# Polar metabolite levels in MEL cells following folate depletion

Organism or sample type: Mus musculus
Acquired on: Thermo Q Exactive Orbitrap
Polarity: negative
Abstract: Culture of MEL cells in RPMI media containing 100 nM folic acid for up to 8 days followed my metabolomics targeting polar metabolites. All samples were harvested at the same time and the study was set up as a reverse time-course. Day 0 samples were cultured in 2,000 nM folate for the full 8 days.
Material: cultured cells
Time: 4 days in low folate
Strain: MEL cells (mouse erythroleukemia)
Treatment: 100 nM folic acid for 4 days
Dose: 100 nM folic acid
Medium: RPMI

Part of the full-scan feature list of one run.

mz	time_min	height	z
164.840	8.78	3.1e5	-
183.007	8.78	2.9e5	-
209.935	8.78	2.6e5	-
212.003	8.78	2.3e5	-
152.989	8.78	2.2e5	-
164.012	8.78	2.1e5	-
142.051	8.78	2.0e5	-
74.940	8.78	1.9e5	-
174.829	8.78	1.8e5	-
166.015	8.78	1.8e5	-
110.926	8.78	1.7e5	-
122.025	8.78	1.7e5	-
148.864	8.78	1.4e5	-
138.020	8.78	1.4e5	-
132.031	8.78	1.3e5	-
158.083	8.78	1.1e5	-
161.057	8.78	1.0e5	-
168.837	8.82	4.6e5	-
172.831	8.82	4.2e5	-
124.988	8.82	3.5e5	-
116.036	8.82	3.4e5	-
227.111	8.82	3.2e5	-
188.021	8.82	3.1e5	-
168.013	8.82	2.7e5	-
207.015	8.82	2.3e5	-
120.013	8.82	2.1e5	-
208.002	8.82	2.0e5	-
241.030	8.82	1.6e5	-
344.076	8.82	1.5e5	-
83.014	8.86	5.4e5	-
168.025	8.86	4.9e5	-
97.973	8.86	4.0e5	-
223.997	8.86	3.8e5	-
127.999	8.86	3.4e5	-
219.035	8.86	3.3e5	-
82.954	8.86	2.9e5	-
172.026	8.86	2.1e5	-
134.046	8.86	2.1e5	-
110.899	8.86	2.0e5	-
127.004	8.86	1.9e5	-
201.052	8.86	1.6e5	-
74.025	8.86	1.6e5	-
130.999	8.86	1.6e5	-
349.073	8.86	1.4e5	-
366.006	8.86	1.1e5	-
208.047	8.86	1.0e5	-
248.055	8.86	9.5e4	-
350.032	8.89	5.4e5	-
134.865	8.89	4.6e5	-
274.982	8.89	4.0e5	-
352.029	8.89	3.9e5	-
112.012	8.89	2.5e5	-
160.842	8.89	2.4e5	-
176.029	8.89	2.1e5	-
129.056	8.89	1.8e5	-
108.938	8.89	1.3e5	-
149.034	8.89	1.2e5	-
156.031	8.89	1.2e5	-
154.015	8.89	1.1e5	-
199.806	8.93	4.5e5	-
766.115	8.93	4.1e5	1
551.173	8.93	3.3e5	-
75.009	8.93	3.0e5	-
162.840	8.93	2.5e5	-
327.058	8.93	2.3e5	-
136.863	8.93	2.0e5	-
78.959	8.93	1.9e5	-
607.135	8.93	1.7e5	-
212.987	8.93	1.6e5	-
484.100	8.93	1.4e5	-
74.962	8.93	1.4e5	-
609.132	8.93	1.1e5	-
511.103	8.93	1.0e5	-
118.952	8.93	9.6e4	-
428.111	8.97	5.2e5	-
226.049	8.97	4.2e5	-
110.025	8.97	3.9e5	-
448.124	8.97	3.6e5	-
331.556	8.97	3.2e5	-
228.966	8.97	2.6e5	-
125.001	8.97	1.8e5	-
241.073	8.97	1.8e5	-
100.004	8.97	1.7e5	-
181.028	8.97	1.4e5	-
230.020	8.97	1.4e5	-
90.028	8.97	1.3e5	-
355.053	8.97	1.3e5	-
253.218	8.97	1.2e5	-
152.036	8.97	8.6e4	-
143.072	8.97	7.7e4	-
346.128	8.97	6.9e4	-
254.698	9.01	5.2e5	-
192.989	9.01	4.6e5	-
316.118	9.01	4.4e5	-
387.155	9.01	3.5e5	-
436.160	9.01	2.9e5	-
328.118	9.01	2.9e5	-
430.114	9.01	2.9e5	-
396.097	9.01	2.4e5	-
323.080	9.01	2.1e5	-
188.010	9.01	2.0e5	-
386.124	9.01	1.4e5	-
224.057	9.01	1.1e5	-
345.145	9.01	1.1e5	-
241.218	9.01	1.1e5	-
513.200	9.01	1.0e5	1
80.965	9.01	8.1e4	-
219.005	9.01	7.1e4	-
129.092	9.01	6.2e4	-
310.115	9.04	4.9e5	-
353.091	9.04	3.6e5	1
357.069	9.04	2.6e5	-
166.044	9.04	2.5e5	-
170.044	9.04	2.0e5	-
237.125	9.04	1.8e5	-
130.057	9.04	1.8e5	-
130.056	9.04	1.8e5	-
378.086	9.04	1.7e5	-
281.249	9.04	1.4e5	-
236.005	9.04	1.3e5	-
292.032	9.04	1.2e5	-
199.171	9.04	1.0e5	-
269.249	9.04	8.3e4	-
304.068	9.04	7.0e4	-
506.082	9.04	4.4e4	-
148.034	9.08	5.5e5	-
384.052	9.08	5.0e5	1
92.048	9.08	3.0e5	-
130.088	9.08	2.5e5	-
243.028	9.08	1.7e5	-
396.085	9.08	1.4e5	-
74.994	9.08	1.2e5	-
339.201	9.08	1.1e5	-
207.034	9.08	9.4e4	-
205.053	9.08	9.4e4	-
95.014	9.08	8.8e4	-
102.056	9.08	8.3e4	-
101.061	9.08	7.9e4	-
170.834	9.08	7.2e4	-
158.994	9.08	6.6e4	-
377.090	9.08	6.5e4	-
115.077	9.08	6.1e4	-
215.115	9.08	5.6e4	-
694.133	9.12	4.1e5	1
378.074	9.12	3.5e5	-
365.054	9.12	2.6e5	-
121.030	9.12	2.1e5	-
135.971	9.12	2.0e5	-
346.562	9.12	1.5e5	-
248.024	9.12	1.3e5	-
398.059	9.12	1.3e5	-
131.024	9.12	1.3e5	-
135.945	9.12	1.2e5	-
153.017	9.12	1.2e5	-
143.108	9.12	9.5e4	-
115.040	9.12	9.0e4	-
419.069	9.12	7.8e4	-
408.048	9.12	6.3e4	-
268.105	9.12	6.2e4	-
475.058	9.12	6.0e4	-
217.017	9.12	5.9e4	-
172.026	9.12	5.5e4	-
122.968	9.12	5.3e4	-
503.126	9.12	3.8e4	-
374.115	9.16	4.9e5	-
397.081	9.16	4.8e5	1
347.027	9.16	4.6e5	-
143.035	9.16	4.3e5	-
166.055	9.16	3.7e5	-
172.958	9.16	3.4e5	-
321.047	9.16	3.2e5	-
408.061	9.16	3.1e5	-
337.042	9.16	2.7e5	-
380.048	9.16	2.0e5	-
141.017	9.16	1.9e5	-
390.038	9.16	1.8e5	-
394.081	9.16	1.6e5	-
227.202	9.16	1.5e5	-
406.045	9.16	1.3e5	-
368.039	9.16	8.9e4	-
96.985	9.16	8.1e4	-
392.038	9.16	7.9e4	-
136.034	9.16	7.8e4	-
124.041	9.16	7.7e4	-
146.046	9.16	7.2e4	-
297.154	9.16	7.1e4	-
335.044	9.16	6.6e4	-
407.064	9.16	6.5e4	-
282.066	9.16	6.3e4	-
86.033	9.16	5.7e4	-
318.078	9.20	3.1e5	-
409.044	9.20	2.9e5	-
144.976	9.20	1.9e5	-
149.046	9.20	1.5e5	-
538.084	9.20	1.4e5	-
152.981	9.20	1.3e5	-
231.099	9.20	1.1e5	-
313.005	9.20	1.0e5	-
125.025	9.20	9.0e4	-
281.016	9.20	5.0e4	-
